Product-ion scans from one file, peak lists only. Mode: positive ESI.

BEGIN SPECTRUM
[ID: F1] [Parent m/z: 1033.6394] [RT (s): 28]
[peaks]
447.3896 680, 485.3000 720, 529.3234 999,
577.4998 698, 583.8339 703, 652.4089 954,
678.4218 694, 722.4614 900
END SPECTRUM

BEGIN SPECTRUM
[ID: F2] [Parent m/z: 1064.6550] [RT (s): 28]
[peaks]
401.7622 985, 434.7773 933, 510.2850 831,
712.0646 970, 733.7560 999, 996.6378 927
END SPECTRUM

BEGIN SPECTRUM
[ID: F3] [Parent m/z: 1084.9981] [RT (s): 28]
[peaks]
441.2702 878, 503.1020 580, 503.3163 680,
635.3936 650, 745.2216 645, 828.5170 712,
855.5331 869, 1030.6261 999, 1080.3325 751
END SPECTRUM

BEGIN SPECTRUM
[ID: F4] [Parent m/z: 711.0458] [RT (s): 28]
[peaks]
415.2543 860, 427.8842 666, 456.6382 716,
459.2852 999, 485.2965 859, 592.9816 808,
678.7084 816
END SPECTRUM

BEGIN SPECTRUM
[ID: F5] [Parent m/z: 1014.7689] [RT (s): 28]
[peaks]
408.6582 692, 414.2675 771, 441.2728 999,
458.2954 650, 459.2809 822, 471.9226 697,
502.3228 572, 520.3344 658, 529.3229 900,
546.3522 563, 571.1343 657, 601.9451 641,
634.3913 671, 660.0462 723, 678.7513 764,
696.4368 681, 784.4927 894, 791.2579 627,
877.8004 709, 897.5507 660, 899.5460 870,
1004.6199 762
END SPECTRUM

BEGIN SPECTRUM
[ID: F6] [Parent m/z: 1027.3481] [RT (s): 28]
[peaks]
409.4986 294, 415.2540 314, 441.2698 999,
458.2959 374, 485.2971 353, 502.3190 294,
503.3115 446, 529.3253 566, 547.3362 289,
569.3586 324, 634.4005 263, 663.4137 286,
722.4494 321, 872.5304 300, 898.5670 359,
986.6179 450, 987.6021 344, 988.6042 368,
1003.6273 321
END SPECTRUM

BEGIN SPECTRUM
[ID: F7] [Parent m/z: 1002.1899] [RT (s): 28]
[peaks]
414.2713 716, 441.2712 999, 459.2794 670,
485.2952 737, 503.3090 741, 547.3315 793,
562.3419 561, 600.3621 544, 634.4048 861,
767.4730 678, 898.5623 892, 986.6083 763
END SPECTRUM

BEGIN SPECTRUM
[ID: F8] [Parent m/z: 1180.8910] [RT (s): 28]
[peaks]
403.2035 569, 408.6576 712, 414.8510 658,
427.4918 702, 454.3336 805, 485.2992 973,
546.3464 903, 591.3801 764, 703.1094 999,
828.5292 779, 854.5320 777, 882.1188 814,
916.5565 795, 960.5895 899, 986.6192 857,
1151.9678 825
END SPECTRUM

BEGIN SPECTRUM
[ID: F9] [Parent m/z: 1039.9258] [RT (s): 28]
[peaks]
408.2390 805, 485.2951 825, 540.6285 741,
544.9749 795, 592.2744 848, 605.7134 735,
619.2923 871, 634.4029 845, 682.4134 809,
844.6356 999, 943.5829 875, 986.8894 966
END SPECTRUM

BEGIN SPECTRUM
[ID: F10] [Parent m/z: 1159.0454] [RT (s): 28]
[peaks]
441.2690 999, 458.2926 652, 485.1394 536,
485.2980 549, 529.3235 497, 547.3378 566,
590.3752 531, 679.4279 478, 784.4917 682,
854.5228 780, 872.5511 548, 1004.6356 605,
1074.6621 714
END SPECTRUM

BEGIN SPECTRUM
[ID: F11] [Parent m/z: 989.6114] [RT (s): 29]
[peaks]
414.2686 324, 415.2590 333, 441.2698 999,
458.2963 326, 485.3004 715, 503.3144 381,
522.9516 275, 529.3257 331, 546.3475 330,
573.3466 426, 590.3759 346, 591.3610 298,
634.4000 261, 635.3958 267, 722.4544 344,
723.4445 284, 749.4584 264, 767.4763 318,
811.4845 342, 828.5136 346, 854.5379 320,
855.5333 289, 870.5460 260, 872.5404 699,
898.5687 339, 942.5850 733, 943.5744 312
END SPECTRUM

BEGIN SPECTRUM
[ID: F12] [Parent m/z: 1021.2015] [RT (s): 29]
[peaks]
445.9839 802, 511.2643 778, 546.3483 999,
1001.5736 917
END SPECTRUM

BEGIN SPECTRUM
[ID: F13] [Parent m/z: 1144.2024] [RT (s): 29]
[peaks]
441.2690 584, 458.2962 689, 485.2999 999,
488.4227 525, 502.3266 488, 503.3140 542,
529.3275 901, 546.3508 738, 596.6357 543,
855.5184 608, 942.5848 740, 957.0325 559,
986.6238 738, 1005.3986 662, 1031.6378 709,
1052.2117 671, 1076.6840 667, 1141.3622 737
END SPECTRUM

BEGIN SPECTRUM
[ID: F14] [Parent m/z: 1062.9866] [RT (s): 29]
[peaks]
414.2703 592, 415.2560 806, 439.2564 718,
441.2701 946, 458.2923 670, 459.2818 544,
485.2991 645, 503.3088 856, 546.3489 735,
547.3334 579, 573.3466 933, 590.3787 676,
634.3979 717, 678.4243 874, 679.4254 668,
696.4337 539, 722.4562 579, 749.4404 694,
766.4830 912, 810.5153 928, 854.5342 687,
898.5671 964, 942.5856 835, 943.5756 764,
944.5825 575, 960.5898 696, 1030.6458 821,
1031.6266 999, 1048.6562 677
END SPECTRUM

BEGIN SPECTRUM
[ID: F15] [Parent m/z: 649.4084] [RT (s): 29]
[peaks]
406.0182 236, 415.2556 999, 441.2720 279,
458.2971 183, 458.7940 202, 459.2814 969,
460.2866 223, 493.1513 182, 503.3109 391,
525.0307 250, 547.3357 349, 591.3643 404,
608.3890 204, 634.4014 239
END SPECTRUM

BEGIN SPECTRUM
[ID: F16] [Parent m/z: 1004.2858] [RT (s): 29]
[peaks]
414.2686 355, 415.2553 537, 441.2720 999,
459.2785 378, 470.9738 256, 485.2968 438,
529.3254 361, 546.3497 328, 573.3483 314,
590.3746 374, 591.3639 296, 618.3622 257,
811.4955 439, 828.5225 413, 898.5595 348,
943.5804 376, 986.6007 299, 987.6070 389
END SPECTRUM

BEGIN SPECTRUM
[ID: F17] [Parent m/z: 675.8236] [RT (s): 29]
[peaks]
415.2510 999, 416.2566 120, 432.2809 193,
441.2708 286, 458.2953 168, 459.2831 777,
460.2790 207, 476.3080 201, 503.3083 628,
539.4055 131, 547.3354 216, 591.3626 516,
608.3815 197, 617.3756 179, 635.3922 233,
652.4095 217
END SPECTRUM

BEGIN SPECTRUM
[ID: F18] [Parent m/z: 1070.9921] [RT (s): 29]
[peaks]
414.2717 291, 415.2553 436, 441.2712 999,
458.2965 446, 459.2857 425, 485.2974 360,
503.3201 276, 529.3303 348, 573.3499 298,
617.3790 294, 634.4035 441, 635.3941 386,
678.4335 307, 679.4186 326, 705.4351 299,
723.4434 287, 766.4864 349, 782.4636 294,
810.5005 460, 811.5020 454, 854.5294 444,
899.5494 368, 916.5710 501, 987.6191 275,
1004.6230 322, 1030.6388 351, 1031.6302 381,
1048.6488 500
END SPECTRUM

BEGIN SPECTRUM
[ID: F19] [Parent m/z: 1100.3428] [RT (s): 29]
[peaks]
414.2711 340, 415.2508 275, 441.2711 999,
458.3003 362, 485.2975 458, 529.3261 357,
573.3439 350, 617.3686 356, 619.3839 231,
634.4033 264, 678.4326 340, 729.1619 267,
854.5350 312, 987.6063 501, 1004.6165 352,
1031.6383 508, 1092.6798 556
END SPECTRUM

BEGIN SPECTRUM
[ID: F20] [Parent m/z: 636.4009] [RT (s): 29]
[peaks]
415.2537 999, 432.2803 123, 441.2702 165,
459.2798 707, 460.2884 128, 476.3083 117,
485.2952 175, 502.3236 155, 503.3083 664,
520.3276 244, 529.3220 120, 547.3342 555,
564.3572 116, 573.3460 102, 590.3776 127,
591.3580 653, 592.3600 145, 599.1793 115,
608.3834 156, 634.4052 125, 636.3938 130
END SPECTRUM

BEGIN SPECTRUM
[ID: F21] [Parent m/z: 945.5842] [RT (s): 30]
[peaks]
414.2679 279, 415.2565 943, 441.2707 999,
459.2838 965, 485.2981 780, 502.3224 312,
503.3090 311, 529.3240 328, 547.3371 381,
573.3476 285, 591.3613 348, 634.3987 446,
678.4294 291, 696.4390 325, 723.4407 306,
767.4724 295, 784.4893 334, 811.4982 325,
855.5328 348, 872.5365 442, 916.5734 384,
942.5895 384, 943.5735 343
END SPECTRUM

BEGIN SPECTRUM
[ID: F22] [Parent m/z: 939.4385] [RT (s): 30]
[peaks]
414.2703 410, 415.2564 986, 437.9904 229,
441.2700 982, 459.2833 440, 485.2980 383,
503.3118 433, 520.3353 270, 529.3235 459,
547.3390 597, 611.1406 307, 617.3747 268,
635.3907 581, 678.4319 390, 705.4452 344,
722.4592 448, 723.4420 337, 767.4628 311,
810.5172 472, 820.5184 330, 828.5122 344,
837.5184 334, 916.5663 999
END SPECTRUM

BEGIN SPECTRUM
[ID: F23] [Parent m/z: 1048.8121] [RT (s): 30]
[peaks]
415.2553 532, 426.1422 420, 430.2691 430,
441.2713 995, 458.2971 638, 459.2817 938,
485.2988 727, 503.3115 606, 529.3214 974,
546.3481 843, 547.3377 559, 617.3671 547,
634.4001 999, 635.3912 603, 679.4089 620,
766.4841 488, 854.5380 674, 916.5654 713,
942.5840 916, 943.5906 668, 986.6078 681,
1007.6274 599, 1031.6274 618, 1048.8173 895
END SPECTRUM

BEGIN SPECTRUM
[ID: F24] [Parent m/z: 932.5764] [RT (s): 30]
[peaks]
414.2706 982, 430.7755 473, 441.2692 938,
443.2868 556, 454.5801 459, 458.3004 558,
503.3137 974, 529.3241 775, 573.3492 846,
593.3919 641, 679.4008 575, 705.4301 804,
723.4385 693, 766.4806 999, 767.4724 779
END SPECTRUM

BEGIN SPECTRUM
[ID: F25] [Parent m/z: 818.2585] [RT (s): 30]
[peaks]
415.2542 760, 459.2841 610, 591.3597 999,
635.4020 615, 652.4063 660, 679.4343 828,
696.4360 566, 723.4424 758
END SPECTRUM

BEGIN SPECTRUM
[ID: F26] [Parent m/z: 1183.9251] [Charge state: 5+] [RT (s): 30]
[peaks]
441.2701 713, 473.4843 719, 1530.2905 906,
1600.8009 840, 1974.2300 946, 2372.6807 999,
2598.7324 980
END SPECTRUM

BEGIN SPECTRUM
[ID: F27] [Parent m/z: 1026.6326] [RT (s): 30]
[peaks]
414.2703 423, 415.2540 372, 441.2709 999,
458.2945 316, 459.2874 316, 485.2974 520,
489.7943 239, 503.3121 448, 529.3290 307,
547.3403 389, 573.3544 330, 591.3620 410,
598.6722 280, 634.3997 284, 768.4902 300,
854.5360 421, 878.6130 324, 898.5617 419,
942.5867 371, 960.6006 359, 996.1190 450
END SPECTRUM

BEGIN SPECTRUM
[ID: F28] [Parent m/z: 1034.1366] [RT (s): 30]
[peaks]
412.3771 238, 414.2716 452, 415.2561 552,
434.8870 218, 441.2676 440, 458.2916 281,
459.2877 413, 485.3002 414, 502.3251 356,
529.3185 315, 546.3501 272, 547.3328 304,
591.3696 364, 617.3792 375, 661.4050 476,
682.8317 247, 722.4507 380, 723.4516 886,
766.4807 320, 810.5093 435, 898.5601 999
END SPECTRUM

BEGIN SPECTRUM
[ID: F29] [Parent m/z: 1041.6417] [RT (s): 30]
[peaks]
415.2563 388, 428.9454 253, 441.2699 999,
443.2788 251, 458.2932 432, 459.2827 463,
485.2969 533, 503.3128 302, 649.5975 291,
657.4395 281, 696.4460 394, 784.4814 295,
811.4941 343, 854.5402 411, 855.5053 302,
885.5170 329, 942.5826 427, 943.5898 310,
978.6092 324, 986.6169 456, 987.6111 393
END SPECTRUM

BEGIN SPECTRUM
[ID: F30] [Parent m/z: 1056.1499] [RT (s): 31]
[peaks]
414.2701 372, 415.2542 491, 441.2678 999,
481.8922 278, 485.2973 371, 502.3255 526,
591.3685 350, 661.4000 363, 679.4141 389,
682.5275 304, 711.7988 312, 723.4507 341,
757.4514 323, 791.4648 334, 804.6188 313,
811.5128 391, 870.5439 314, 900.5916 318,
986.6049 528, 1031.6315 664, 1048.6476 420
END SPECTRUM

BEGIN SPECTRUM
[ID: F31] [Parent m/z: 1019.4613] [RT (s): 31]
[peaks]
407.2259 242, 415.2568 550, 441.2716 652,
458.2964 410, 464.3701 287, 487.3180 300,
509.1641 305, 529.3242 342, 530.3246 344,
535.3206 283, 617.3844 268, 635.3921 322,
678.4321 461, 684.3591 265, 723.4416 374,
762.8473 314, 767.4600 411, 899.5388 999,
917.5765 400, 1004.6335 402
END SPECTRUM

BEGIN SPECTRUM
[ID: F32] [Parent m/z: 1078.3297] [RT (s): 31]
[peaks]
414.2712 763, 415.2601 512, 416.1113 416,
441.2719 999, 485.2930 857, 529.3246 761,
573.3513 789, 590.3626 540, 747.4238 458,
854.5355 559, 872.5528 784, 943.5753 705,
1048.6505 532
END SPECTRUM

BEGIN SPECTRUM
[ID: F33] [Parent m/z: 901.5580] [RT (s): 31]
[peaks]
415.2556 478, 439.2549 370, 441.2682 999,
459.2828 475, 485.3000 260, 503.3054 267,
519.8966 266, 529.3284 284, 546.3500 246,
573.3499 400, 591.3666 261, 635.3871 336,
687.7652 277, 696.4379 352, 723.4410 512,
767.4693 289, 810.5084 320, 872.5532 288
END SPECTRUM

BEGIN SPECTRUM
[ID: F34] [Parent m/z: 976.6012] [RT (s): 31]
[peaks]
415.2565 999, 433.3082 866, 494.2946 845
END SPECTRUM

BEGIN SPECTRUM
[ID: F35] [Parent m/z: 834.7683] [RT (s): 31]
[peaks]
441.2708 999, 470.6951 643, 547.3315 670,
631.1134 761, 646.6596 822, 710.5211 662,
722.4575 731, 754.7181 848
END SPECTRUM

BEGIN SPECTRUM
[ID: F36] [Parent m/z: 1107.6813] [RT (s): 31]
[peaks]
414.2677 954, 485.2916 856, 573.3511 783,
705.4346 906, 713.6449 964, 1074.6644 999
END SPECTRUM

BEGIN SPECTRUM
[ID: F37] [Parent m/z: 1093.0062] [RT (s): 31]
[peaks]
415.2540 644, 444.2895 674, 503.3065 785,
796.7729 724, 810.5099 999, 855.5269 813,
986.6185 873
END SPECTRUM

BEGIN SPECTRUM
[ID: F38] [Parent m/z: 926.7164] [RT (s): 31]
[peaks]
439.2523 549, 441.2719 999, 452.9570 532,
591.3630 698, 679.4195 765, 797.0414 704,
809.9033 574
END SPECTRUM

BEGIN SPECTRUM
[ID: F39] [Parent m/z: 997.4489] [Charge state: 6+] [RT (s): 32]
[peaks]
414.2727 705, 541.5934 625, 767.4545 574,
828.5356 566, 960.6279 675, 1295.7834 827,
1339.3025 698, 1711.0513 908, 2842.9202 785,
3649.9558 908, 5649.2378 999
END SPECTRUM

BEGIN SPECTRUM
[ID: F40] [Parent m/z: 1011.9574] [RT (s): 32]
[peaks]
405.0102 999, 485.2974 612, 573.3521 556,
594.3759 494, 696.4335 528, 723.4291 485,
809.0106 724, 877.4384 499
END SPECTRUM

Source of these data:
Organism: Homo sapiens
MS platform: Thermo Q Exactive Orbitrap
Run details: material: LNCaP AI cells; method: positive polarity, reversed-phase C18; strain: LNCaP AI; extract: butanol-methanol (1:1); chromatography: Reversed phase; Acquity CSH C18 (100 x 2.1mm, 1.7um)
Dataset: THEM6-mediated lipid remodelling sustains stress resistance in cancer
